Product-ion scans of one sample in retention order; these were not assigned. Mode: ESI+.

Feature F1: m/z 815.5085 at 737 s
150.1295	15
158.9632	9
226.9494	17
250.8731	9
266.1476	9
269.9828	9
270.9746	9
299.0859	9
335.1355	8
336.9341	11
339.9804	10
345.1040	12
397.2487	9
400.9821	9
430.9147	16
467.5264	9
479.1869	10
518.9036	9
574.4124	9
617.4902	10
639.1100	9
679.0864	10
689.9534	9
749.5106	9
813.4778	12
813.6113	10
813.7117	11
815.5109	100

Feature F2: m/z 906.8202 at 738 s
116.1078	10
158.9617	24
218.9162	9
226.9502	100
257.0886	9
283.2652	21
285.0131	11
300.9716	9
362.9293	31
363.0445	9
430.9121	15
451.1734	9
466.5316	9
494.5645	9
498.9029	16
539.2694	9
565.7593	9
566.8911	15
574.5555	9
576.4462	9
587.3922	9
634.8742	33
741.8867	9
770.8360	19
773.5490	9
842.7784	9
903.5590	31
904.5655	9

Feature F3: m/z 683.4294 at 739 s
122.0977	7
158.9642	8
175.0918	8
189.0837	7
195.0939	6
217.1002	7
226.9508	21
230.1100	7
232.9839	7
243.9395	6
252.8820	8
253.3028	8
265.0935	7
269.0778	7
283.2686	7
297.2748	8
349.9718	6
362.9213	15
371.1588	6
375.1994	6
420.8922	7
447.9088	9
548.0117	7
658.5764	7
679.7246	7
681.3781	9
681.4205	10
683.4299	100

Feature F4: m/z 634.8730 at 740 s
95.0841	8
158.9659	48
177.1291	8
200.1055	10
205.0768	8
226.9516	73
256.9730	9
282.3298	7
294.9384	8
310.2977	8
320.8935	8
324.2714	9
360.1476	9
362.9281	100
363.9362	14
428.9379	7
430.9134	60
433.9398	8
438.2872	7
439.2961	8
496.9521	8
498.8970	15
557.3067	8
586.5422	8
631.3505	8
631.5958	7
632.3996	8
632.4858	13

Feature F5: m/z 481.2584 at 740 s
122.1006	6
155.0698	6
158.9626	5
233.1311	5
243.9471	7
254.2970	5
265.9707	4
295.1905	5
312.0777	6
401.9375	5
413.2722	5
419.2284	6
423.4406	5
435.8905	4
441.1375	5
441.2993	10
442.2962	12
443.2966	3
478.3232	5
478.5370	8
479.4948	4
481.2612	100

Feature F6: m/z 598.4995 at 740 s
97.0993	11
109.1020	10
127.0327	10
154.0579	10
158.9651	18
159.9629	10
181.0513	11
226.9552	30
243.9476	10
268.2952	10
283.2033	9
294.9352	13
299.0016	12
311.1857	15
312.2500	10
352.8988	9
362.9307	21
427.2002	12
430.9098	13
448.7696	10
492.5514	14
510.2612	10
523.2953	9
595.3865	100
596.3845	45
596.4543	11
596.6360	12
598.5048	18

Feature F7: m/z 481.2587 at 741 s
51.9225	6
121.0671	5
143.1497	5
200.9541	5
209.0406	4
226.9556	5
243.9475	5
273.0971	5
289.1934	7
299.8217	5
325.0428	5
345.8797	5
364.8848	4
413.2162	5
413.2769	4
425.3764	5
428.7899	10
436.4898	5
441.2987	14
442.3114	12
443.3085	9
449.8123	6
462.8511	5
474.2993	7
478.2586	5
479.3081	5
479.5086	5
481.2647	100

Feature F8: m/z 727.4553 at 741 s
120.9883	7
129.9926	12
200.9569	5
226.9513	17
265.9665	6
270.1288	7
289.9147	5
317.9594	5
320.8583	6
341.2134	6
362.9340	6
388.8632	5
391.3278	8
456.8379	6
488.8670	5
507.8641	5
525.8351	8
544.5317	6
561.4969	6
593.1990	5
612.4213	6
622.8178	5
646.4615	6
685.4375	27
686.4460	17
688.4382	5
725.7638	6
727.4615	100

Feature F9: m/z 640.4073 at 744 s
135.0052	11
150.1324	16
155.0343	12
165.1611	12
215.0291	14
282.3104	16
304.9796	12
338.1445	14
371.1588	14
395.1017	12
433.9249	12
465.2057	12
477.5156	12
504.9270	16
510.5551	12
520.5898	12
557.2565	21
569.3058	27
570.3065	23
571.3124	12
576.2169	12
591.2913	15
632.6713	14
637.3674	15
638.4512	13
638.5943	23
638.6732	19
640.4100	100

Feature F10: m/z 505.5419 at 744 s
116.1142	32
144.1364	24
158.9668	28
193.0450	30
254.2805	75
256.2633	75
265.9659	23
270.3148	29
284.2957	25
285.2921	42
333.1566	34
369.2136	28
433.2536	25
437.2358	90
438.2313	25
457.2728	24
458.4354	24
461.0555	24
467.5438	26
502.3365	32
502.4570	31
503.2246	25
503.2863	52
503.3195	66
503.3920	26
503.4969	24
503.5416	26
505.5462	100

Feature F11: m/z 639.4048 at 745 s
122.0912	6
130.1611	6
147.0998	7
156.0794	6
219.1845	7
227.9597	6
244.2226	7
271.1354	6
272.1982	6
283.2662	6
284.2713	6
284.8185	9
295.9486	7
296.3356	6
354.3567	6
365.1942	6
371.1591	6
384.3800	7
430.9165	7
466.5291	6
510.5644	7
544.5189	7
569.3151	8
573.4403	7
635.7191	6
636.4770	6
637.3895	8
639.4044	100

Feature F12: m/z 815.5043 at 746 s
150.1278	9
151.1340	8
158.9644	9
226.9541	10
288.0554	8
302.2161	10
331.1981	8
353.1626	10
466.5205	10
468.5473	8
515.2700	8
529.4020	7
749.3806	8
811.7093	9
811.7426	5
812.7079	8
813.3663	11
813.5593	7
813.6206	7
813.7365	5
815.5070	100

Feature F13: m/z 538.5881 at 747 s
108.0791	8
158.9633	10
161.0843	9
187.0560	8
198.2200	8
210.1140	10
224.8813	13
254.2883	10
266.9701	17
282.3136	13
284.2949	8
286.3138	16
311.1558	11
336.9456	8
401.9422	11
402.9618	11
414.2824	8
457.3116	10
464.5111	8
481.2767	8
507.3141	9
520.5746	8
521.5868	12
535.3193	26
535.5239	8
536.3370	14
536.5774	39
538.5879	100

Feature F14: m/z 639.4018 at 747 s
122.0956	7
129.9909	7
130.1634	5
169.0797	8
218.9312	7
221.0744	6
227.9538	7
253.0627	6
265.9630	6
282.3152	10
283.2626	6
301.1688	6
311.2878	9
362.9350	7
395.1893	8
401.9408	6
435.0995	6
468.5222	6
469.9271	6
505.8090	6
514.9812	6
553.2881	8
555.2248	6
569.3148	6
571.3122	6
607.3455	6
637.8839	6
639.4066	100

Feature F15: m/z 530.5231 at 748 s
120.9900	2
150.1280	2
158.9641	5
210.1144	3
226.9538	10
256.9852	2
265.9765	2
294.9457	2
325.0630	3
332.2211	2
352.8307	2
393.2065	2
400.9397	2
430.9589	3
482.3615	2
483.2678	2
488.8607	2
493.3637	2
497.8253	3
498.9005	3
514.0162	2
519.3316	2
527.2899	2
527.4009	2
527.6463	2
528.5538	3
528.9775	2
530.5293	100

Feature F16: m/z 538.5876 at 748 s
122.0959	10
130.9938	10
158.9648	12
187.1490	9
198.9664	9
200.9533	8
207.1392	9
227.9542	8
257.0968	9
261.1366	9
265.9605	24
282.2823	9
282.3199	19
283.3150	10
286.3142	15
288.3197	8
296.3261	9
336.9322	8
369.1765	9
380.4191	9
487.1855	9
507.3117	14
508.5558	8
520.5716	21
536.3389	13
536.4393	10
536.5735	27
538.5914	100

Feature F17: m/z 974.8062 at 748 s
221.0038	5
226.9529	22
265.9700	7
294.9426	17
362.9229	19
379.9108	5
402.9307	6
430.9157	27
466.5341	100
467.5373	40
469.9221	5
498.8930	6
544.5667	6
566.8614	9
566.8956	13
574.1520	6
588.9725	5
634.9020	11
702.8653	6
728.3713	5
772.8591	5
838.8301	7
839.8513	7
842.3075	5
874.1517	6
903.7725	6
906.8239	13
908.8353	5

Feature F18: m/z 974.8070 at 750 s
158.9633	9
226.9505	87
227.9564	8
265.9568	7
294.9381	5
316.1090	5
354.3395	6
362.9283	20
401.9413	6
430.9158	9
439.5085	5
441.2958	6
466.5341	100
467.5358	49
498.9034	11
501.4340	6
522.6032	9
523.5545	5
566.8839	8
622.0568	6
628.8707	5
676.8721	6
702.8645	21
730.0978	5
770.8519	6
838.8325	15
839.8680	7
971.0408	5

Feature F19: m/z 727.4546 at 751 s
129.9925	11
150.1244	10
158.9660	9
169.0787	9
205.1346	9
216.9175	12
223.0720	9
226.9484	25
235.0867	9
250.9193	11
320.0031	9
320.8617	9
336.9254	12
359.8457	9
473.1354	11
499.2612	10
522.8257	9
592.8091	13
657.3668	13
680.4275	15
685.4319	19
686.4346	34
704.8345	9
710.4941	14
723.4701	9
725.4967	10
725.6129	10
727.4514	100

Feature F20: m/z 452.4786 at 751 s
121.0723	6
200.1979	5
226.9464	6
228.2320	11
228.9525	7
229.2317	6
256.2678	12
257.2608	7
269.8607	6
284.2899	7
291.2276	6
340.8419	6
371.1632	7
386.1711	6
393.2231	7
399.2050	5
414.2639	5
430.2329	6
436.2144	6
450.2616	5
450.7513	7
452.4759	100

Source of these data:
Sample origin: Cyanobacteria
MS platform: maXis
Preparation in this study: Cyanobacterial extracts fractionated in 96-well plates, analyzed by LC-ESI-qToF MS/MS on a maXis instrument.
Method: LC-ESI-qToF MS/MS, maXis
Study: Cyanobacteria
MassIVE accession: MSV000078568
